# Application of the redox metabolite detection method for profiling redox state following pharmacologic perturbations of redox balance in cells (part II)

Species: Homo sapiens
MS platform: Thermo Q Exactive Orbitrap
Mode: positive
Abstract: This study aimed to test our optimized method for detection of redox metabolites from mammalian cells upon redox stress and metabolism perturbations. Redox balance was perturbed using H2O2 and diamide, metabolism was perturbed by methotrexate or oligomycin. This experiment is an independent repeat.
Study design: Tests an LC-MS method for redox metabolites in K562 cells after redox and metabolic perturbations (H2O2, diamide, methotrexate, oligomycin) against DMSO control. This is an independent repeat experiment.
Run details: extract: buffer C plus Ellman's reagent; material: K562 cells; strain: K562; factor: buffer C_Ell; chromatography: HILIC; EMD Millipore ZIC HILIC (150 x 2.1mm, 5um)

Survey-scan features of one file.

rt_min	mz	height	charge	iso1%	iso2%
1.93	158.154	3.5e5	-	-	-
1.93	433.330	2.2e5	-	-	-
1.96	217.107	1.1e6	-	-	-
1.96	236.149	1.0e6	-	-	-
1.96	211.096	5.9e5	-	-	-
1.96	468.307	4.5e5	-	-	-
1.96	144.138	3.4e5	-	-	-
2.00	142.032	9.9e5	-	-	-
2.00	91.052	9.3e5	-	-	-
2.00	669.203	9.1e5	1	52	-
2.00	813.509	6.0e5	-	-	-
2.00	372.310	5.8e5	-	-	-
2.00	438.168	5.7e5	-	-	-
2.00	827.488	4.5e5	-	-	-
2.00	494.140	4.4e5	-	-	-
2.00	163.133	3.2e5	-	-	-
2.03	476.306	8.9e5	-	-	-
2.03	532.083	7.4e5	-	-	-
2.03	237.196	6.0e5	-	-	-
2.03	520.334	5.4e5	-	-	-
2.03	185.165	4.8e5	-	-	-
2.03	95.040	4.5e5	-	-	-
2.03	161.040	4.1e5	-	-	-
2.03	371.326	3.8e5	-	-	-
2.03	220.133	3.7e5	-	-	-
2.03	393.157	3.4e5	-	-	-
2.03	450.320	3.2e5	-	-	-
2.03	271.165	2.8e5	-	-	-
2.07	300.289	9.5e5	-	-	-
2.07	432.279	9.0e5	-	-	-
2.07	226.180	7.5e5	-	-	-
2.07	244.190	6.7e5	-	-	-
2.07	167.154	4.8e5	-	-	-
2.07	740.888	3.8e5	-	-	-
2.07	308.169	3.2e5	-	-	-
2.07	401.342	2.3e5	-	-	-
2.07	690.505	2.2e5	-	-	-
2.07	330.336	1.8e5	-	-	-
2.10	867.562	2.6e5	-	-	-
2.10	432.309	2.5e5	-	-	-
2.10	749.527	2.3e5	-	-	-
2.10	755.537	1.8e5	-	-	-
2.10	83.060	1.5e5	-	-	-
2.14	183.101	1.1e6	-	-	-
2.14	211.144	9.0e5	-	-	-
2.14	193.143	5.2e5	-	-	-
2.14	643.818	2.7e5	-	-	-
2.14	538.519	2.6e5	-	-	-
2.14	459.066	2.6e5	-	-	-
2.14	274.273	2.5e5	-	-	-
2.14	682.846	2.4e5	-	-	-
2.14	691.544	2.1e5	-	-	-
2.14	353.046	2.0e5	-	-	-
2.14	351.100	1.9e5	-	-	-
2.14	392.286	1.6e5	-	-	-
2.18	135.101	1.0e6	-	-	-
2.18	866.624	5.2e5	-	-	-
2.18	245.128	4.7e5	-	-	-
2.18	372.258	3.6e5	-	-	-
2.18	315.263	2.6e5	-	-	-
2.18	301.292	1.9e5	-	-	-
2.18	848.621	1.8e5	-	-	-
2.18	142.122	1.7e5	-	-	-
2.18	851.605	1.3e5	-	-	-
2.21	265.164	8.8e5	-	-	-
2.21	197.128	4.9e5	-	-	-
2.21	380.255	4.5e5	-	-	-
2.21	74.098	4.3e5	-	-	-
2.21	516.008	4.0e5	-	-	-
2.21	878.595	3.4e5	-	-	-
2.21	219.112	3.3e5	-	-	-
2.21	464.373	2.7e5	-	-	-
2.21	759.232	2.1e5	-	-	-
2.21	624.470	1.7e5	-	-	-
2.21	985.228	1.6e5	-	-	-
2.21	75.093	1.5e5	-	-	-
2.21	604.454	1.4e5	3	145	-
2.21	130.050	1.2e5	-	-	-
2.21	749.617	1.1e5	-	-	-
2.25	256.175	1.2e6	-	-	-
2.25	192.159	1.1e6	-	-	-
2.25	601.268	8.5e5	-	-	-
2.25	222.031	6.9e5	-	-	-
2.25	550.162	5.8e5	-	-	-
2.25	216.123	2.9e5	-	-	-
2.25	202.086	2.9e5	-	-	-
2.25	374.170	2.2e5	-	-	-
2.25	111.092	1.8e5	-	-	-
2.25	419.228	1.6e5	-	-	-
2.25	843.663	1.3e5	-	-	-
2.25	225.185	1.3e5	-	-	-
2.25	839.593	1.1e5	-	-	-
2.25	898.165	9.6e4	-	-	-
2.25	532.439	8.8e4	-	-	-
2.28	454.109	5.2e5	1	21	-
2.28	196.097	4.6e5	-	-	-
2.28	194.085	2.3e5	-	-	-
2.28	268.165	1.5e5	-	-	-
2.28	271.165	1.3e5	-	-	-
2.28	222.112	1.1e5	-	-	-
2.28	328.011	1.0e5	-	-	-
2.28	308.206	8.1e4	-	-	-
2.32	158.117	2.3e5	-	-	-
2.32	798.538	2.0e5	1	48	-
2.32	274.201	1.0e5	-	-	-
2.36	212.149	5.3e5	-	-	-
2.36	204.123	3.0e5	-	-	-
2.36	177.112	2.6e5	-	-	-
2.36	105.037	2.4e5	-	-	-
2.36	296.135	2.4e5	-	-	-
2.36	245.953	2.2e5	-	-	-
2.36	145.170	2.0e5	-	-	-
2.36	879.598	1.8e5	-	-	-
2.36	133.086	1.4e5	-	-	-
2.36	432.106	1.4e5	-	-	-
2.36	815.690	1.4e5	-	-	-
2.36	182.165	1.3e5	-	-	-
2.36	740.520	1.2e5	-	-	-
2.36	728.518	1.0e5	-	-	-
2.36	796.581	1.0e5	-	-	-
2.36	82.955	9.3e4	-	-	-
2.36	162.076	6.4e4	-	-	-
2.39	114.091	1.1e6	-	-	-
2.39	279.101	1.8e5	-	-	-
2.39	214.107	1.5e5	-	-	-
2.39	751.543	1.3e5	-	-	-
2.39	610.182	1.1e5	-	-	-
2.39	330.008	1.1e5	-	-	-
2.39	801.617	8.7e4	-	-	-
2.39	776.607	8.7e4	-	-	-
2.39	74.079	6.4e4	-	-	-
2.43	239.066	1.7e5	-	-	-
2.43	786.657	1.3e5	-	-	-
2.43	728.557	1.0e5	-	-	-
2.43	159.117	9.9e4	-	-	-
2.43	172.169	7.5e4	-	-	-
2.43	163.075	7.4e4	-	-	-
2.46	267.144	2.0e5	-	-	-
2.46	169.133	1.6e5	-	-	-
2.46	339.344	1.5e5	-	-	-
2.46	139.086	1.2e5	-	-	-
2.46	344.227	7.5e4	-	-	-
2.48	308.069	1.7e5	-	-	-
2.50	125.107	7.1e5	-	-	-
2.50	127.039	6.8e5	-	-	-
2.50	123.091	2.5e5	-	-	-
2.50	186.112	8.0e4	-	-	-
2.54	197.081	4.2e5	-	-	-
2.54	167.081	2.2e5	-	-	-
2.54	172.097	1.0e5	-	-	-
2.54	158.096	9.3e4	-	-	-
2.54	209.153	9.1e4	-	-	-
2.54	199.096	8.5e4	-	-	-
2.54	684.201	7.1e4	-	-	-
2.57	356.279	2.8e5	-	-	-
2.57	159.149	2.8e5	-	-	-
2.57	188.128	1.9e5	-	-	-
2.57	817.646	1.3e5	-	-	-
2.57	681.843	1.3e5	-	-	-
2.57	252.997	1.1e5	-	-	-
2.57	730.571	1.0e5	-	-	-
2.57	208.097	9.2e4	-	-	-
2.57	203.183	9.2e4	-	-	-
2.57	184.097	9.0e4	-	-	-
2.57	300.201	7.3e4	-	-	-
2.57	114.037	5.4e4	-	-	-
2.61	141.138	2.0e5	-	-	-
2.61	568.991	1.4e5	-	-	-
2.61	662.497	1.3e5	-	-	-
2.61	128.953	1.2e5	-	-	-
2.61	186.196	1.1e5	-	-	-
2.61	532.439	1.0e5	-	-	-
2.61	664.461	9.7e4	-	-	-
2.61	312.227	9.0e4	-	-	-
2.61	437.345	7.4e4	-	-	-
2.64	93.037	8.9e5	-	-	-
2.64	515.169	5.0e5	1	29	-
2.64	125.071	2.9e5	-	-	-
2.64	330.008	1.1e5	-	-	-
2.64	620.435	9.3e4	-	-	-
2.64	304.247	8.5e4	-	-	-
2.64	159.117	7.3e4	-	-	-
2.68	196.154	8.8e5	-	-	-
2.68	89.060	5.8e5	-	-	-
2.68	170.045	4.9e5	-	-	-
2.68	251.123	3.1e5	-	-	-
2.68	133.086	1.8e5	-	-	-
2.68	131.162	1.7e5	-	-	-
2.68	76.039	1.5e5	-	-	-
2.68	205.086	1.2e5	-	-	-
2.68	217.107	1.0e5	-	-	-
2.68	147.091	9.6e4	-	-	-
2.68	477.151	9.3e4	-	-	-
2.68	207.122	9.1e4	-	-	-
2.68	455.112	9.0e4	-	-	-
2.68	432.039	8.4e4	-	-	-
2.68	537.166	7.8e4	-	-	-
2.68	238.044	6.6e4	-	-	-
2.72	188.055	2.3e5	-	-	-
2.72	209.128	2.2e5	-	-	-
2.72	252.180	1.4e5	-	-	-
2.72	100.076	1.4e5	-	-	-
2.72	91.054	1.3e5	-	-	-
2.72	136.021	1.1e5	-	-	-
2.72	402.357	7.8e4	-	-	-
2.72	172.152	6.8e4	-	-	-
2.72	799.541	6.8e4	-	-	-
2.72	368.424	6.0e4	-	-	-
2.75	431.036	4.2e5	-	-	-
2.75	260.185	4.1e5	-	-	-
2.75	125.090	3.3e5	-	-	-
2.75	158.165	1.0e5	-	-	-
2.75	509.184	9.6e4	-	-	-
2.75	728.556	8.4e4	-	-	-
2.75	488.300	6.7e4	-	-	-
2.75	212.143	6.2e4	-	-	-
2.79	138.102	4.2e5	-	-	-
2.79	74.098	3.3e5	-	-	-
2.79	74.099	2.8e5	-	-	-
2.79	296.098	2.4e5	-	-	-
2.79	298.082	2.4e5	-	-	-
2.79	211.107	2.3e5	-	-	-
2.79	222.079	1.3e5	-	-	-
2.79	181.108	1.2e5	-	-	-
2.79	280.175	1.1e5	-	-	-
2.79	488.357	1.0e5	-	-	-
2.79	195.101	9.1e4	-	-	-
2.79	172.169	9.0e4	-	-	-
2.79	769.555	7.6e4	-	-	-
2.79	211.200	7.1e4	-	-	-
2.79	202.107	6.9e4	-	-	-
2.82	175.119	5.2e5	-	-	-
2.82	86.060	1.9e5	-	-	-
2.82	169.097	1.6e5	-	-	-
2.82	181.097	1.5e5	-	-	-
2.82	191.164	1.3e5	-	-	-
2.82	198.128	9.9e4	-	-	-
2.82	620.435	7.9e4	-	-	-
2.82	120.055	6.5e4	-	-	-
2.82	188.176	5.2e4	-	-	-
2.86	245.095	7.1e5	-	-	-
2.86	290.153	2.6e5	-	-	-
2.86	304.299	2.0e5	-	-	-
2.86	560.470	1.6e5	-	-	-
2.86	297.154	1.4e5	-	-	-
2.86	333.334	1.3e5	-	-	-
2.86	462.146	1.3e5	-	-	-
2.86	137.071	1.1e5	-	-	-
2.86	701.190	1.1e5	-	-	-
2.86	171.185	1.1e5	-	-	-
2.86	820.590	1.0e5	-	-	-
2.86	179.106	1.0e5	-	-	-
2.86	238.227	9.0e4	-	-	-
2.86	119.089	8.5e4	-	-	-
2.90	155.081	6.0e5	-	-	-
2.90	81.024	4.2e5	-	-	-
2.90	161.096	1.7e5	-	-	-
2.90	219.174	1.6e5	-	-	-
2.90	272.185	1.5e5	-	-	-
2.90	157.170	1.5e5	-	-	-
2.90	532.384	1.3e5	-	-	-
2.90	187.060	1.0e5	-	-	-
2.90	284.934	9.7e4	-	-	-
2.90	235.169	9.1e4	-	-	-
2.90	265.179	8.0e4	-	-	-
2.90	200.184	6.4e4	-	-	-
2.93	314.180	4.1e5	-	-	-
2.93	409.182	2.4e5	-	-	-
2.93	514.931	2.2e5	-	-	-
2.93	102.055	1.9e5	-	-	-
2.93	171.138	1.7e5	-	-	-
2.93	265.118	1.2e5	-	-	-
2.97	79.028	1.1e6	-	-	-
2.97	268.960	7.8e5	-	-	-
2.97	180.065	7.8e5	-	-	-
2.97	425.137	7.0e5	1	27	-
2.97	332.330	6.1e5	-	-	-
2.97	83.060	5.0e5	-	-	-
2.97	212.992	4.3e5	-	-	-
2.97	105.033	3.6e5	-	-	-
2.97	275.105	3.5e5	-	-	-
2.97	197.015	3.0e5	-	-	-
2.97	79.036	2.5e5	-	-	-
2.97	192.069	2.4e5	-	-	-
2.97	251.000	2.3e5	-	-	-
2.97	250.050	2.3e5	-	-	-
2.97	308.952	1.8e5	-	-	-
2.97	100.112	1.8e5	-	-	-
2.97	224.029	1.7e5	-	-	-
3.00	174.055	6.5e5	-	-	-
3.00	234.077	6.5e5	-	-	-
3.00	158.034	4.9e5	-	-	-
3.00	217.014	3.6e5	-	-	-
3.00	448.362	3.3e5	-	-	-
3.00	576.410	1.8e5	-	-	-
3.04	79.027	8.7e5	-	-	-
3.04	79.016	7.3e5	-	-	-
3.04	79.029	7.0e5	-	-	-
3.04	190.050	6.0e5	-	-	-
3.04	120.048	5.7e5	-	-	-
3.04	79.029	4.9e5	-	-	-
3.04	79.010	4.5e5	-	-	-
3.04	172.115	3.7e5	-	-	-
3.04	129.075	3.6e5	-	-	-
3.04	420.318	2.6e5	-	-	-
3.04	433.330	2.5e5	-	-	-
3.04	768.586	2.3e5	-	-	-
3.04	163.133	2.3e5	-	-	-
3.04	115.123	2.0e5	-	-	-
3.04	116.107	1.9e5	-	-	-
3.04	358.233	1.9e5	-	-	-
3.08	417.020	1.2e6	1	23	-
3.08	79.041	7.3e5	-	-	-
3.08	79.008	3.7e5	-	-	-
3.08	431.383	3.5e5	-	-	-
3.08	822.534	3.0e5	-	-	-
3.08	340.267	2.9e5	-	-	-
3.08	285.200	2.3e5	-	-	-
3.08	812.614	2.2e5	-	-	-
3.08	360.362	1.9e5	-	-	-
3.08	145.170	1.6e5	-	-	-
3.08	191.164	1.5e5	-	-	-
3.08	252.997	1.5e5	-	-	-
3.11	263.096	9.2e5	-	-	-
3.11	202.180	7.2e5	-	-	-
3.11	146.165	4.0e5	-	-	-
3.11	178.122	3.8e5	-	-	-
3.11	252.109	3.5e5	-	-	-
3.11	331.001	3.5e5	-	-	-
3.11	246.156	3.2e5	-	-	-
3.11	179.103	2.7e5	-	-	-
3.11	114.066	2.2e5	-	-	-
3.11	100.112	1.7e5	-	-	-
3.11	270.154	1.7e5	-	-	-
3.11	235.913	1.5e5	-	-	-
3.11	780.550	1.4e5	-	-	-
3.11	203.139	1.3e5	-	-	-
3.11	620.435	1.3e5	-	-	-
3.11	219.195	1.1e5	-	-	-
3.11	105.954	8.4e4	-	-	-
3.11	382.159	8.2e4	-	-	-
3.15	146.980	6.5e5	-	-	-
3.15	170.092	2.9e5	-	-	-
3.15	167.154	2.6e5	-	-	-
3.15	321.057	2.2e5	-	-	-
3.15	813.682	2.0e5	1	50	-
3.15	314.196	1.9e5	-	-	-
3.15	103.955	1.7e5	-	-	-
3.15	330.008	1.4e5	-	-	-
3.15	136.062	1.4e5	-	-	-
3.15	158.096	1.4e5	-	-	-
3.15	816.642	1.4e5	-	-	-
3.15	233.914	1.3e5	-	-	-
3.15	852.574	1.2e5	-	-	-
3.15	308.952	1.0e5	-	-	-
3.15	644.997	9.2e4	-	-	-
3.15	234.185	8.6e4	-	-	-
3.15	140.082	6.9e4	-	-	-
3.18	399.027	4.8e5	-	-	-
3.18	104.070	4.1e5	-	-	-
3.18	158.154	2.8e5	-	-	-
3.18	400.120	2.8e5	-	-	-
3.18	377.044	2.6e5	-	-	-
3.18	159.149	2.3e5	-	-	-
3.18	391.284	2.2e5	-	-	-
3.18	132.102	2.1e5	-	-	-
3.18	154.044	2.1e5	-	-	-
3.18	253.128	2.0e5	-	-	-
3.18	156.065	1.9e5	-	-	-
3.18	313.143	1.9e5	-	-	-
3.18	279.101	1.9e5	-	-	-
3.18	720.551	1.7e5	-	-	-
3.18	808.584	1.7e5	-	-	-
3.18	774.633	1.5e5	-	-	-
3.18	775.602	1.5e5	-	-	-
3.18	208.169	1.4e5	-	-	-
3.18	176.070	1.3e5	-	-	-
3.18	128.070	1.2e5	-	-	-
3.18	745.557	1.0e5	-	-	-
3.18	200.055	1.0e5	-	-	-
3.18	693.561	8.3e4	-	-	-
3.18	89.107	7.6e4	-	-	-
3.18	228.123	7.4e4	-	-	-
3.18	181.086	7.2e4	-	-	-
3.18	842.660	7.0e4	-	-	-
3.18	357.282	6.7e4	-	-	-
3.22	482.905	5.4e5	1	20	-
3.22	269.138	4.5e5	-	-	-
3.22	277.198	4.5e5	-	-	-
3.22	131.162	2.1e5	-	-	-
3.22	355.045	2.0e5	-	-	-
3.22	298.185	1.8e5	-	-	-
3.22	141.066	1.8e5	-	-	-
3.22	244.190	1.5e5	-	-	-
3.22	811.667	1.4e5	-	-	-
3.22	212.212	1.3e5	-	-	-
3.22	171.185	1.2e5	-	-	-
3.22	333.334	1.2e5	-	-	-
3.22	158.165	1.2e5	-	-	-
3.22	172.169	1.1e5	-	-	-
